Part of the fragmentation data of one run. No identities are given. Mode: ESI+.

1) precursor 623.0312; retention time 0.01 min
125.9942 = 131; 248.9772 = 151; 268.9894 = 118; 290.9302 = 126; 291.9788 = 115; 312.9394 = 118; 331.9503 = 222; 332.9957 = 120; 372.8630 = 118; 393.9672 = 175; 395.9653 = 191; 413.9741 = 167; 416.9786 = 137; 435.9785 = 129; 455.9924 = 262; 475.9951 = 359; 477.9880 = 601; 540.0015 = 999; 541.0096 = 157; 558.0138 = 182; 600.9536 = 120; 623.0302 = 626

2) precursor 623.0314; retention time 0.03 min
184.9675 = 140; 204.9645 = 144; 276.1601 = 169; 331.9551 = 218; 334.9355 = 142; 351.9723 = 178; 353.9594 = 118; 391.9705 = 123; 393.9687 = 246; 395.9625 = 121; 396.9893 = 138; 413.9864 = 193; 434.9594 = 138; 457.9798 = 125; 472.1031 = 140; 477.9907 = 262; 493.9968 = 210; 502.9636 = 138; 540.0070 = 999; 541.0023 = 152; 558.0211 = 207; 623.0337 = 624

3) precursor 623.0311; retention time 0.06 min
125.9948 = 198; 204.9759 = 234; 269.9395 = 214; 290.9183 = 195; 354.9319 = 267; 373.9572 = 198; 395.9621 = 277; 413.9725 = 287; 414.9654 = 152; 415.9655 = 234; 429.9921 = 181; 455.9807 = 175; 476.0050 = 152; 477.8127 = 221; 477.9868 = 709; 540.0056 = 590; 540.0787 = 162; 558.0212 = 353; 620.9698 = 208; 623.0311 = 999

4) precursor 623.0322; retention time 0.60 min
112.0515 = 183; 113.0076 = 207; 125.9919 = 143; 274.9326 = 216; 289.9414 = 158; 311.9525 = 167; 312.0116 = 192; 333.9517 = 186; 351.9620 = 402; 352.9474 = 152; 395.9666 = 174; 403.7788 = 207; 415.9663 = 143; 455.9839 = 247; 457.9746 = 332; 475.9870 = 262; 477.9892 = 314; 540.0068 = 628; 541.0063 = 216; 558.0161 = 417; 601.0021 = 198; 623.0320 = 999

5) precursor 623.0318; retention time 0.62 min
125.9916 = 201; 128.1034 = 319; 196.8838 = 234; 274.9318 = 230; 285.0772 = 245; 353.9560 = 160; 393.9665 = 282; 413.9750 = 442; 414.9619 = 167; 415.9736 = 163; 430.0439 = 234; 457.9886 = 249; 475.9987 = 163; 477.9961 = 401; 540.0056 = 999; 540.0958 = 301; 541.0201 = 293; 558.0145 = 227; 559.0234 = 319; 623.0333 = 813

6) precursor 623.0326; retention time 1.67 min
204.9759 = 174; 249.9002 = 152; 278.8821 = 149; 287.9507 = 196; 289.9420 = 298; 310.9942 = 177; 331.9496 = 259; 336.9430 = 188; 351.9510 = 290; 364.8876 = 157; 366.8763 = 152; 393.9713 = 229; 414.9704 = 185; 415.9770 = 168; 455.9885 = 326; 475.9984 = 323; 477.9916 = 596; 540.0084 = 947; 541.0295 = 201; 558.0102 = 389; 615.4691 = 149; 623.0334 = 999

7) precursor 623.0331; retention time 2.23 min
134.8958 = 143; 170.9661 = 183; 174.0494 = 148; 185.9491 = 173; 186.9694 = 173; 192.9680 = 163; 220.9304 = 168; 222.9752 = 143; 264.0859 = 213; 374.0271 = 145; 393.9678 = 323; 415.9756 = 356; 457.9902 = 253; 476.0048 = 243; 477.9864 = 335; 494.0254 = 143; 495.9890 = 248; 540.0065 = 999; 557.6810 = 153; 558.0147 = 553; 560.0236 = 158; 623.0336 = 661

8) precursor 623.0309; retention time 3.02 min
86.1036 = 202; 110.0796 = 200; 125.9906 = 168; 143.0833 = 264; 155.0835 = 163; 226.1598 = 175; 229.1196 = 197; 274.1025 = 163; 289.9442 = 222; 329.9669 = 163; 335.1900 = 185; 381.7278 = 183; 393.9716 = 269; 413.9701 = 257; 475.9944 = 178; 477.9886 = 269; 480.6542 = 175; 499.2788 = 187; 540.0092 = 663; 544.8087 = 173; 590.3142 = 187; 623.0273 = 999

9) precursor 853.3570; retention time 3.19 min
115.0987 = 131; 139.0414 = 86; 217.0782 = 89; 231.0994 = 86; 262.0999 = 86; 282.9235 = 87; 302.1161 = 96; 310.1413 = 144; 335.1285 = 90; 385.1731 = 93; 403.1420 = 89; 407.1924 = 999; 408.1990 = 126; 430.1958 = 87; 525.0136 = 90; 558.1036 = 89; 579.0245 = 89; 615.1292 = 109; 682.3415 = 91; 688.2753 = 90; 820.6525 = 119; 853.3528 = 286

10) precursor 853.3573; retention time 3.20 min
155.0874 = 130; 166.0942 = 65; 171.0817 = 112; 179.0385 = 61; 214.1260 = 65; 242.1154 = 64; 318.1347 = 110; 389.1809 = 80; 407.1925 = 999; 408.1973 = 365; 409.2050 = 93; 429.1558 = 99; 447.1653 = 90; 454.2179 = 71; 525.9067 = 65; 536.2416 = 105; 544.1786 = 74; 592.2097 = 78; 661.3534 = 82; 688.2744 = 95; 691.4661 = 70; 853.3508 = 144

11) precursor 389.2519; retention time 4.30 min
110.0771 = 95; 123.1180 = 84; 149.0141 = 84; 149.0311 = 90; 166.0507 = 77; 181.0925 = 82; 202.1075 = 75; 227.1339 = 72; 231.0784 = 66; 247.0022 = 82; 261.1419 = 75; 272.1057 = 79; 292.1320 = 139; 293.1215 = 69; 302.3548 = 93; 309.9648 = 67; 344.1663 = 95; 370.9773 = 79; 372.1345 = 69; 385.6689 = 72; 387.2302 = 80; 389.2515 = 999

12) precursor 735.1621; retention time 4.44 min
110.1083 = 65; 115.0369 = 74; 133.0621 = 61; 159.0977 = 56; 171.1091 = 63; 199.2311 = 56; 248.0248 = 62; 300.1156 = 67; 379.0760 = 999; 379.1539 = 57; 380.0781 = 205; 381.0732 = 160; 401.1592 = 61; 405.2234 = 75; 420.0991 = 85; 433.2021 = 98; 572.2238 = 59; 642.2669 = 59; 663.3334 = 73; 694.2551 = 64; 698.3833 = 58; 728.3470 = 57

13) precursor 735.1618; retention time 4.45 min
120.0814 = 85; 137.0865 = 50; 170.0940 = 49; 189.1228 = 70; 193.1007 = 58; 204.0948 = 54; 207.1247 = 54; 228.1416 = 66; 263.1058 = 60; 284.2003 = 53; 320.1257 = 81; 332.0789 = 54; 333.0906 = 71; 334.0794 = 50; 363.1813 = 50; 379.0773 = 999; 380.0801 = 136; 381.0673 = 125; 397.0899 = 64; 433.2019 = 51; 450.7043 = 59; 518.2930 = 54

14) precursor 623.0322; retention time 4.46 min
153.0546 = 136; 185.1732 = 152; 227.9675 = 170; 232.1039 = 150; 269.1317 = 136; 270.0013 = 132; 272.0630 = 148; 306.2001 = 157; 308.7481 = 152; 330.2304 = 132; 331.9542 = 139; 381.7012 = 177; 393.9770 = 186; 415.9714 = 150; 428.9158 = 148; 475.9926 = 152; 477.9906 = 438; 508.9960 = 143; 528.0790 = 136; 540.0042 = 758; 558.0153 = 152; 623.0341 = 999

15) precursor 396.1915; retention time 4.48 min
108.0820 = 106; 121.0643 = 106; 154.0769 = 112; 167.0229 = 139; 202.1090 = 125; 215.0828 = 999; 216.0824 = 110; 228.1056 = 154; 230.1202 = 141; 232.8768 = 116; 236.0942 = 114; 244.1737 = 108; 248.9492 = 118; 251.0929 = 116; 254.1734 = 110; 271.1425 = 106; 283.1176 = 110; 284.1454 = 108; 299.1350 = 122; 311.1313 = 118; 340.1331 = 163; 341.1344 = 120

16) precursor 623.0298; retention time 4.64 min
129.1089 = 274; 188.0242 = 239; 228.1834 = 262; 237.1703 = 235; 258.1084 = 259; 267.9407 = 289; 289.9383 = 297; 292.9239 = 401; 310.9382 = 266; 331.9513 = 370; 332.9405 = 232; 351.9625 = 367; 367.0629 = 243; 373.9616 = 255; 393.9742 = 336; 475.9861 = 486; 483.0108 = 262; 540.0043 = 999; 541.0124 = 285; 558.0132 = 521; 560.6092 = 235; 623.0358 = 957

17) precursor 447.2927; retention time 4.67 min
60.8943 = 79; 97.0675 = 113; 107.0881 = 145; 131.0051 = 108; 200.0877 = 115; 215.1306 = 132; 239.0629 = 138; 241.1852 = 70; 244.9693 = 115; 256.0305 = 77; 256.1291 = 98; 258.1053 = 81; 259.9608 = 117; 272.8601 = 70; 274.9788 = 96; 285.1881 = 119; 289.1326 = 121; 293.2097 = 149; 332.1547 = 157; 376.2948 = 108; 388.1632 = 121; 447.2922 = 999

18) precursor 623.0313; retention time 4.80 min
116.1097 = 245; 122.0022 = 249; 169.0172 = 233; 172.9890 = 233; 188.0134 = 237; 246.9272 = 241; 254.2493 = 245; 288.9334 = 321; 289.9374 = 233; 300.1225 = 221; 309.9752 = 249; 313.9496 = 217; 331.9605 = 245; 393.9772 = 233; 400.1326 = 289; 415.9792 = 349; 444.0444 = 265; 476.0007 = 999; 477.9857 = 810; 540.0084 = 682; 541.0170 = 497; 623.0269 = 886

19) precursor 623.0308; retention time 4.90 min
86.1000 = 178; 188.0080 = 196; 217.0857 = 170; 238.8541 = 149; 241.9454 = 180; 247.7369 = 173; 248.9304 = 149; 331.9644 = 149; 344.8967 = 167; 350.9739 = 173; 381.0070 = 154; 393.9782 = 340; 403.2003 = 167; 415.9751 = 196; 455.9821 = 165; 468.9042 = 167; 477.9872 = 228; 540.0087 = 500; 558.0200 = 186; 581.2559 = 178; 618.7189 = 196; 623.0318 = 999

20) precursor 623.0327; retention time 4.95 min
101.9933 = 243; 110.0791 = 303; 123.9973 = 321; 193.1338 = 214; 218.8671 = 210; 229.9616 = 196; 232.9404 = 196; 275.9126 = 239; 286.9298 = 239; 292.9240 = 196; 369.1302 = 236; 393.9717 = 318; 395.9613 = 200; 412.9538 = 221; 413.9865 = 271; 415.9764 = 339; 433.0093 = 232; 459.2563 = 243; 477.9872 = 328; 540.0097 = 931; 558.0162 = 421; 623.0362 = 999

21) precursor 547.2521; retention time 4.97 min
130.0684 = 189; 149.0262 = 185; 199.0936 = 103; 207.1418 = 128; 251.1621 = 120; 258.1597 = 107; 260.8656 = 114; 261.1353 = 103; 303.0913 = 116; 311.1487 = 128; 329.1692 = 122; 363.9545 = 151; 370.1965 = 120; 395.0078 = 130; 395.6916 = 118; 412.9861 = 124; 420.2651 = 126; 453.2888 = 109; 465.8830 = 111; 520.2739 = 109; 545.2086 = 109; 547.2509 = 999

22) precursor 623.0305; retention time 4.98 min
105.9864 = 325; 119.0496 = 354; 129.1000 = 556; 233.0891 = 305; 292.1319 = 266; 300.2809 = 340; 351.1302 = 325; 353.2342 = 320; 368.6988 = 620; 372.9477 = 295; 393.9780 = 281; 395.0512 = 300; 413.9793 = 453; 453.8113 = 374; 455.9832 = 522; 475.9972 = 477; 477.9883 = 443; 540.0079 = 925; 541.0057 = 271; 558.0200 = 384; 614.8928 = 325; 623.0311 = 999

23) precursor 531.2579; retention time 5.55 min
136.0783 = 81; 171.0001 = 97; 175.0371 = 87; 187.1559 = 95; 200.1470 = 77; 202.1091 = 74; 238.1482 = 84; 247.1492 = 95; 251.1465 = 84; 263.0732 = 84; 279.1714 = 110; 315.0779 = 79; 315.1167 = 77; 324.8881 = 95; 340.0778 = 102; 347.1711 = 93; 357.0179 = 89; 391.0672 = 81; 404.2037 = 87; 423.6627 = 84; 486.2059 = 81; 531.2578 = 999

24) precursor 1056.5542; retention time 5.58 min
129.1023 = 121; 136.0737 = 157; 199.1527 = 260; 286.1576 = 187; 350.1553 = 181; 363.2105 = 115; 365.8343 = 111; 385.2195 = 214; 386.2308 = 377; 392.8697 = 139; 399.2268 = 153; 404.1950 = 123; 449.2164 = 228; 503.2626 = 201; 509.2726 = 173; 510.2807 = 167; 520.2914 = 332; 521.2927 = 147; 548.2875 = 999; 549.2930 = 365; 550.2874 = 199; 550.3237 = 123

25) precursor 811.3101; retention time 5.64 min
223.1251 = 28; 270.2363 = 21; 342.8874 = 25; 409.1614 = 69; 410.1707 = 42; 419.2222 = 20; 425.1371 = 999; 425.8520 = 29; 426.0672 = 22; 426.1401 = 346; 427.1354 = 117; 428.1380 = 26

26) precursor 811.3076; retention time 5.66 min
136.0825 = 22; 164.9302 = 24; 184.0820 = 27; 203.9041 = 23; 280.1578 = 25; 292.3351 = 22; 306.1471 = 31; 316.1788 = 23; 363.8626 = 22; 387.2153 = 24; 409.1662 = 36; 410.1612 = 23; 421.1366 = 22; 424.9840 = 27; 425.1360 = 999; 425.2791 = 30; 426.1393 = 433; 427.1379 = 146; 547.7538 = 30; 625.0028 = 22; 658.8698 = 27; 685.1439 = 23

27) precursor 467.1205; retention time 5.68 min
101.0636 = 100; 105.0713 = 72; 136.9348 = 125; 142.9995 = 83; 163.1099 = 87; 179.1073 = 79; 185.0239 = 66; 186.0149 = 83; 223.9003 = 92; 275.0738 = 92; 277.0952 = 55; 289.1050 = 55; 298.1963 = 105; 312.0532 = 85; 360.8354 = 72; 376.9961 = 66; 409.1583 = 999; 410.1701 = 129; 410.4480 = 52; 449.2989 = 100; 460.2354 = 59

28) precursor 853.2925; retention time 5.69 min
86.0980 = 103; 110.0726 = 72; 273.0336 = 78; 288.9934 = 73; 314.0756 = 86; 343.1518 = 82; 409.1585 = 999; 409.3252 = 82; 410.1653 = 365; 411.1738 = 82; 443.1305 = 94; 467.1248 = 114; 467.2963 = 83; 468.1218 = 88; 469.1881 = 145; 469.2579 = 139; 471.0705 = 81; 472.1584 = 78; 579.2910 = 79; 590.7675 = 79; 665.0990 = 75; 807.9839 = 78

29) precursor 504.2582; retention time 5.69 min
105.0704 = 277; 106.0721 = 136; 110.0955 = 181; 116.0686 = 129; 118.0879 = 326; 121.0749 = 140; 123.1198 = 156; 133.0709 = 136; 144.0187 = 129; 160.0450 = 140; 163.1505 = 163; 207.0068 = 112; 318.9559 = 120; 345.2429 = 109; 409.1604 = 999; 409.2165 = 107; 410.1605 = 254; 410.2225 = 129; 411.1714 = 134; 412.1665 = 116; 435.0332 = 154; 443.1389 = 129

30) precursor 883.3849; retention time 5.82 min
131.0005 = 119; 148.9825 = 121; 191.1005 = 96; 245.1094 = 98; 262.0870 = 81; 262.9083 = 85; 279.1280 = 98; 292.1013 = 104; 296.8084 = 91; 384.2062 = 71; 409.1895 = 82; 414.2798 = 90; 419.1573 = 74; 449.3253 = 87; 453.1881 = 999; 454.1937 = 350; 467.8114 = 71; 518.2808 = 94; 613.1342 = 88; 684.8801 = 77; 693.7418 = 73; 799.4989 = 76

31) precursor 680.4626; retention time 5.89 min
142.9072 = 314; 164.9280 = 281; 167.0665 = 379; 204.0834 = 411; 251.0770 = 294; 252.9230 = 425; 263.1275 = 281; 290.8999 = 287; 293.2031 = 411; 343.1895 = 418; 350.2480 = 359; 361.1913 = 294; 365.2108 = 366; 405.8789 = 385; 409.1614 = 340; 421.7905 = 268; 438.2055 = 287; 469.0376 = 274; 530.0541 = 307; 576.9601 = 314; 623.3406 = 274; 680.4669 = 999

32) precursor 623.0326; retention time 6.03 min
90.9093 = 151; 140.1452 = 185; 239.1644 = 136; 240.1491 = 151; 242.8985 = 133; 269.9358 = 140; 287.9475 = 161; 289.9411 = 147; 304.3522 = 156; 331.9536 = 167; 371.9655 = 145; 393.9751 = 172; 415.9919 = 280; 435.9647 = 136; 439.9612 = 133; 441.2171 = 133; 456.8312 = 131; 476.0031 = 181; 477.9886 = 194; 540.0059 = 999; 559.0414 = 131; 623.0289 = 292

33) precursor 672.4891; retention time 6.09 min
117.0949 = 99; 124.1258 = 82; 147.8951 = 88; 202.1061 = 77; 240.2711 = 71; 251.1495 = 76; 283.1477 = 55; 358.0288 = 67; 395.1343 = 58; 437.1931 = 999; 437.2401 = 61; 438.1981 = 339; 447.3220 = 75; 454.1884 = 71; 468.2416 = 81; 475.0322 = 59; 489.1380 = 79; 504.1105 = 111; 508.7538 = 71; 547.4668 = 68; 597.1155 = 67; 635.3538 = 94

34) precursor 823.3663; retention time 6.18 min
165.0608 = 93; 165.1119 = 97; 184.0760 = 85; 187.0905 = 85; 290.0800 = 107; 343.0497 = 117; 358.9772 = 101; 365.0892 = 91; 377.8737 = 95; 398.8850 = 89; 407.2658 = 87; 416.0539 = 91; 425.2391 = 101; 437.1924 = 999; 438.1967 = 336; 438.8197 = 95; 439.2071 = 115; 532.6339 = 115; 727.0172 = 101; 751.0312 = 87; 761.0224 = 97; 809.0601 = 107

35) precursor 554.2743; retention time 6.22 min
103.0439 = 170; 123.1179 = 115; 129.1044 = 133; 136.0735 = 231; 141.0149 = 117; 162.0458 = 119; 185.0704 = 98; 210.0443 = 104; 264.1667 = 127; 267.1280 = 102; 292.1284 = 143; 296.8016 = 117; 325.1387 = 100; 379.2118 = 115; 396.1843 = 127; 425.2677 = 117; 437.2011 = 227; 439.2153 = 143; 526.2616 = 131; 527.2934 = 104; 540.6693 = 102; 554.2716 = 999

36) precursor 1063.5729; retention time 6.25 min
120.1014 = 92; 159.0959 = 171; 160.0979 = 128; 185.1403 = 106; 286.1593 = 114; 298.9109 = 95; 334.1563 = 199; 346.2126 = 175; 351.0699 = 102; 368.7285 = 102; 385.2233 = 346; 386.2220 = 112; 433.2176 = 277; 434.2242 = 157; 487.2662 = 111; 504.3004 = 294; 505.2914 = 208; 532.2905 = 999; 533.2953 = 339; 554.2750 = 131; 555.2668 = 172; 556.3570 = 99

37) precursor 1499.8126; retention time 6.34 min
204.0833 = 44; 253.1537 = 43; 292.0060 = 51; 314.1748 = 55; 366.1418 = 41; 493.2849 = 77; 512.3106 = 62; 512.8867 = 45; 515.2614 = 999; 516.2662 = 348; 516.4944 = 57; 517.2635 = 109; 520.2463 = 44; 526.8824 = 47; 689.1730 = 45; 836.3120 = 46; 869.6812 = 50; 1008.5176 = 42; 1086.8658 = 56; 1187.1014 = 50; 1386.7413 = 45; 1456.6736 = 55

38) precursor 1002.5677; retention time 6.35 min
204.0889 = 66; 247.1415 = 63; 334.2810 = 63; 346.2168 = 114; 347.2113 = 72; 348.2158 = 59; 348.9358 = 60; 358.1790 = 70; 394.2143 = 82; 437.4796 = 68; 465.2844 = 67; 471.9779 = 90; 477.7956 = 64; 493.2847 = 209; 494.2822 = 197; 494.3567 = 64; 495.3073 = 60; 514.1390 = 63; 515.2610 = 999; 516.2622 = 121; 921.0375 = 75; 943.9913 = 90

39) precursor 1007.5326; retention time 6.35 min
104.1080 = 42; 120.0864 = 52; 288.9604 = 27; 304.0576 = 28; 347.2059 = 27; 399.1907 = 30; 406.7243 = 27; 417.0884 = 29; 465.2881 = 34; 493.2787 = 43; 493.3806 = 31; 494.2836 = 106; 515.2636 = 999; 515.3588 = 53; 516.2657 = 387; 517.2691 = 132; 518.2551 = 35; 537.2267 = 32; 771.5046 = 29; 943.9990 = 32; 968.0392 = 30; 1003.5687 = 45

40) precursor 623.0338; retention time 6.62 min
102.0655 = 225; 110.1125 = 241; 146.0779 = 221; 149.0237 = 253; 267.0078 = 218; 357.1378 = 206; 433.1664 = 218; 435.9718 = 218; 459.2477 = 260; 467.2225 = 210; 476.0177 = 245; 477.9845 = 474; 478.0189 = 404; 479.9998 = 260; 492.2332 = 214; 540.0051 = 882; 558.0126 = 237; 559.0239 = 214; 570.9595 = 237; 602.1093 = 214; 615.5483 = 206; 623.0317 = 999

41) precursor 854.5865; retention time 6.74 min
104.1066 = 383; 131.0858 = 408; 184.0818 = 452; 196.8641 = 258; 222.1520 = 245; 244.9472 = 245; 272.0690 = 352; 496.2628 = 308; 517.2214 = 308; 518.3280 = 534; 520.2457 = 333; 520.3228 = 477; 534.7085 = 258; 556.1133 = 314; 559.9450 = 276; 624.3224 = 283; 661.2551 = 258; 766.9659 = 276; 772.9008 = 302; 794.6262 = 245; 851.7532 = 270; 854.5737 = 999

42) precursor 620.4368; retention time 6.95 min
89.0596 = 421; 104.1059 = 408; 119.9993 = 460; 127.9911 = 447; 147.0140 = 493; 268.9961 = 394; 271.9448 = 414; 277.2157 = 999; 311.9556 = 453; 318.8715 = 480; 336.9468 = 408; 351.9650 = 408; 373.9656 = 467; 396.9776 = 401; 403.0644 = 401; 407.1212 = 434; 415.9744 = 638; 475.9927 = 730; 477.9888 = 927; 479.2394 = 453; 540.0136 = 868; 558.0183 = 789

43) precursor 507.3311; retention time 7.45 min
95.0880 = 97; 105.0756 = 122; 106.0721 = 149; 112.0777 = 90; 118.0864 = 135; 119.0494 = 86; 120.9681 = 114; 144.0382 = 139; 270.9362 = 151; 273.9646 = 111; 278.1856 = 101; 351.3500 = 130; 367.3183 = 168; 380.2771 = 97; 417.8926 = 137; 443.2405 = 105; 460.2323 = 97; 461.2679 = 233; 462.2769 = 141; 490.8671 = 90; 505.3276 = 103; 507.3299 = 999

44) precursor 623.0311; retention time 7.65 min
75.0268 = 206; 87.0451 = 292; 123.9973 = 231; 190.9795 = 206; 210.1537 = 242; 323.2488 = 231; 361.0326 = 217; 394.9641 = 206; 415.9706 = 217; 416.9706 = 213; 452.4148 = 192; 455.9973 = 341; 477.9886 = 352; 518.0272 = 224; 540.0099 = 999; 541.0170 = 348; 558.0211 = 394; 558.0800 = 231; 601.4460 = 242; 619.4380 = 281; 620.4465 = 238; 623.0316 = 729

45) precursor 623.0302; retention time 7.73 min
133.0666 = 372; 148.0328 = 378; 173.0227 = 361; 229.0280 = 361; 248.9772 = 350; 325.1063 = 372; 331.9482 = 627; 342.1407 = 361; 395.9743 = 378; 415.9847 = 594; 439.4818 = 344; 440.4115 = 405; 455.9775 = 366; 477.9892 = 461; 540.0073 = 710; 547.4756 = 350; 556.4094 = 361; 558.0187 = 399; 559.0195 = 488; 619.3812 = 411; 621.4325 = 411; 623.0323 = 999

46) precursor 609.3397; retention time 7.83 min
99.0874 = 77; 104.1060 = 68; 137.0027 = 67; 184.0747 = 108; 264.2736 = 76; 307.1993 = 85; 321.1974 = 75; 321.2473 = 76; 324.9346 = 69; 334.2887 = 96; 335.2088 = 84; 343.6800 = 80; 396.2455 = 76; 425.3953 = 115; 480.0626 = 71; 482.2558 = 96; 531.3687 = 73; 534.4892 = 69; 551.6423 = 73; 590.3153 = 91; 607.1737 = 99; 609.3403 = 999

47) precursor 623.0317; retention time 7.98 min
138.0540 = 225; 173.0151 = 206; 184.1467 = 297; 219.0053 = 225; 227.9914 = 229; 238.0866 = 270; 264.2733 = 364; 265.2728 = 203; 290.9269 = 229; 294.2625 = 229; 312.0118 = 206; 318.2151 = 222; 333.9541 = 237; 439.4069 = 308; 475.9953 = 312; 494.0077 = 203; 540.0061 = 537; 541.0040 = 278; 557.3102 = 267; 615.2327 = 229; 621.4294 = 323; 623.0308 = 999

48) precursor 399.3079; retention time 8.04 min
81.0576 = 87; 99.0576 = 114; 111.1201 = 173; 121.0248 = 80; 125.0061 = 78; 137.1375 = 106; 183.1176 = 68; 184.0710 = 230; 185.0702 = 89; 233.1647 = 112; 264.2659 = 106; 266.1929 = 70; 283.2644 = 89; 292.1622 = 80; 296.1681 = 91; 312.8654 = 95; 325.2280 = 106; 339.2163 = 101; 340.3633 = 97; 365.3320 = 97; 380.3892 = 89; 399.3070 = 999

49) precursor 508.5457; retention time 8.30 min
88.0737 = 86; 133.0919 = 136; 142.0815 = 108; 149.1354 = 112; 160.0404 = 103; 198.8833 = 108; 205.1098 = 116; 219.1495 = 149; 236.0238 = 140; 247.1052 = 116; 256.2626 = 131; 257.2662 = 93; 264.0408 = 95; 284.2877 = 108; 285.3427 = 140; 326.3513 = 103; 329.1223 = 123; 333.2063 = 125; 369.0615 = 146; 442.8054 = 114; 451.3451 = 93; 508.5471 = 999

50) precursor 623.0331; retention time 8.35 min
88.0383 = 214; 140.9630 = 218; 163.1434 = 314; 184.0766 = 393; 197.0458 = 214; 260.0540 = 201; 267.2483 = 292; 272.9785 = 231; 283.2815 = 257; 329.2414 = 340; 340.3600 = 231; 397.0768 = 218; 439.4154 = 257; 444.8491 = 201; 477.9823 = 205; 535.5235 = 227; 540.0081 = 323; 543.7939 = 209; 589.5571 = 227; 619.3866 = 201; 621.3692 = 201; 623.0345 = 999

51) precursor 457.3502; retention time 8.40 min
120.0820 = 74; 127.0550 = 92; 130.0638 = 113; 144.0804 = 80; 154.0841 = 104; 155.0652 = 115; 166.0633 = 75; 180.1519 = 99; 185.0892 = 110; 188.0677 = 101; 203.1075 = 86; 213.1148 = 84; 234.1432 = 111; 262.1286 = 68; 282.2383 = 139; 313.1925 = 108; 378.3179 = 157; 379.3221 = 110; 382.3496 = 68; 438.3382 = 133; 455.4470 = 79; 457.3525 = 999

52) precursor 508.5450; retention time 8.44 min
83.0889 = 99; 84.0958 = 130; 88.0737 = 149; 89.0603 = 139; 117.0539 = 90; 121.1014 = 117; 131.0268 = 101; 138.0484 = 115; 184.0764 = 112; 186.9517 = 90; 189.1717 = 104; 254.2618 = 113; 256.2622 = 166; 269.2438 = 117; 284.2974 = 140; 311.1836 = 94; 349.9576 = 119; 377.1512 = 90; 447.2627 = 103; 493.3715 = 90; 502.6516 = 94; 508.5453 = 999

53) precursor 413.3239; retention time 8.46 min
91.0611 = 124; 101.0620 = 148; 111.0825 = 169; 136.1177 = 210; 145.1066 = 112; 165.9764 = 126; 184.0730 = 284; 254.2082 = 155; 264.2707 = 224; 265.2730 = 143; 288.9943 = 112; 293.2815 = 93; 327.0988 = 98; 340.2500 = 55; 353.2717 = 100; 356.2745 = 112; 399.0638 = 110; 407.7274 = 91; 411.3075 = 72; 413.3251 = 999

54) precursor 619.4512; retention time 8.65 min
83.0890 = 508; 117.0906 = 999; 121.1015 = 449; 123.0826 = 601; 172.0360 = 474; 175.1395 = 440; 184.0766 = 491; 261.2156 = 474; 264.2650 = 770; 266.1705 = 686; 273.2051 = 567; 285.0708 = 457; 287.3206 = 440; 349.2740 = 432; 363.3176 = 449; 403.0685 = 440; 413.9724 = 686; 540.0021 = 398; 541.5896 = 500; 576.6116 = 483; 603.5346 = 474; 617.4941 = 838

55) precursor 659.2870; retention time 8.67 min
175.1290 = 67; 184.0835 = 112; 186.0832 = 71; 204.0096 = 84; 242.2888 = 98; 246.2468 = 117; 264.2671 = 85; 327.2498 = 81; 341.2995 = 70; 381.0956 = 70; 495.2673 = 80; 514.8022 = 92; 520.4282 = 91; 526.1799 = 67; 551.3323 = 80; 581.2463 = 107; 583.2584 = 99; 584.2519 = 67; 598.2722 = 68; 607.4093 = 80; 640.2988 = 78; 659.2872 = 999

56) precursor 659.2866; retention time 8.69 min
117.0884 = 98; 169.0688 = 89; 184.0766 = 102; 188.0869 = 139; 219.0641 = 78; 250.1549 = 98; 278.1922 = 78; 391.1612 = 80; 394.0759 = 89; 395.1025 = 86; 431.0797 = 98; 478.7870 = 98; 480.2190 = 78; 496.3167 = 106; 550.6479 = 75; 551.3336 = 77; 552.3331 = 80; 582.2418 = 133; 583.2419 = 374; 608.9722 = 84; 638.3182 = 82; 659.2883 = 999

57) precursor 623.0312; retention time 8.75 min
191.1555 = 294; 264.2666 = 677; 265.2730 = 394; 288.9234 = 322; 309.3142 = 333; 310.9946 = 322; 312.9291 = 350; 378.9179 = 311; 391.9757 = 322; 393.9735 = 405; 440.4215 = 322; 452.3180 = 366; 455.9934 = 633; 475.9894 = 411; 477.9940 = 327; 513.3510 = 322; 540.0038 = 572; 618.1802 = 383; 619.4279 = 372; 620.4876 = 439; 621.3051 = 483; 623.0286 = 999

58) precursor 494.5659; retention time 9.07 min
202.1032 = 33; 225.8235 = 43; 237.1827 = 31; 242.2435 = 36; 242.2846 = 53; 250.0669 = 30; 259.7591 = 39; 270.3130 = 55; 275.0877 = 37; 314.2631 = 29; 332.2853 = 34; 337.2279 = 31; 362.1891 = 54; 363.1940 = 49; 380.4632 = 44; 384.1828 = 37; 390.2953 = 56; 433.3485 = 59; 454.2963 = 31; 487.3676 = 40; 492.5628 = 46; 494.5674 = 999

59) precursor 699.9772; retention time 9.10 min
115.0773 = 72; 117.1077 = 101; 125.0030 = 60; 156.8924 = 62; 175.1333 = 59; 184.0732 = 999; 186.1271 = 156; 189.0887 = 60; 233.1725 = 65; 291.2211 = 74; 302.7071 = 76; 312.3032 = 72; 413.2606 = 71; 415.1985 = 75; 470.3297 = 65; 545.3567 = 74; 563.5168 = 71; 563.5654 = 69; 599.4926 = 65; 604.5063 = 65; 666.5724 = 61; 685.5613 = 87

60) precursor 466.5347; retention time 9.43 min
85.0884 = 53; 98.9862 = 65; 137.0931 = 62; 172.9730 = 98; 184.0735 = 116; 189.0037 = 64; 196.9450 = 73; 197.1403 = 54; 197.9729 = 87; 207.0670 = 79; 212.2333 = 45; 218.1321 = 82; 225.0650 = 51; 242.2863 = 73; 248.1214 = 59; 391.3571 = 50; 414.4733 = 70; 424.2796 = 65; 436.4942 = 70; 463.2894 = 54; 464.5237 = 48; 466.5332 = 999

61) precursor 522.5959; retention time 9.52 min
102.0954 = 59; 115.0750 = 44; 118.0926 = 51; 124.1144 = 64; 126.0887 = 42; 184.0762 = 41; 190.9956 = 41; 227.2052 = 39; 237.1607 = 73; 239.1516 = 64; 242.2943 = 66; 270.3123 = 50; 271.3218 = 48; 310.3070 = 39; 321.2000 = 41; 381.3380 = 52; 433.3228 = 41; 507.4218 = 40; 515.2429 = 44; 520.5269 = 40; 520.6571 = 49; 522.5953 = 999

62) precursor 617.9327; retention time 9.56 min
89.0612 = 547; 93.0749 = 537; 125.1084 = 565; 144.0797 = 707; 166.0886 = 584; 188.1057 = 801; 210.1284 = 848; 221.1368 = 537; 232.1396 = 584; 265.1492 = 613; 333.1955 = 679; 337.2563 = 537; 341.3463 = 650; 421.2344 = 698; 441.3164 = 584; 479.1556 = 613; 479.3340 = 622; 546.3264 = 631; 613.3395 = 556; 615.4431 = 565; 615.4692 = 848; 615.5745 = 999

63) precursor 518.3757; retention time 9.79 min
107.0901 = 87; 111.0677 = 97; 130.1635 = 84; 184.0710 = 79; 241.8678 = 73; 249.0680 = 92; 294.8968 = 72; 305.1295 = 256; 337.2786 = 79; 361.1923 = 999; 362.1978 = 254; 377.7535 = 71; 398.3725 = 75; 417.2533 = 419; 418.2542 = 153; 473.3220 = 238; 474.3166 = 79; 502.5042 = 73; 515.3112 = 134; 515.3559 = 95; 516.3609 = 192; 516.4263 = 79

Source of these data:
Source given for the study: Homo sapiens
Acquired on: maXis
Preparation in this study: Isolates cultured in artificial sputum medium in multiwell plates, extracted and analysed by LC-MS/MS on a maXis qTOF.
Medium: artificial sputum medium
Material: culture
Study: CF Strains ASM Media
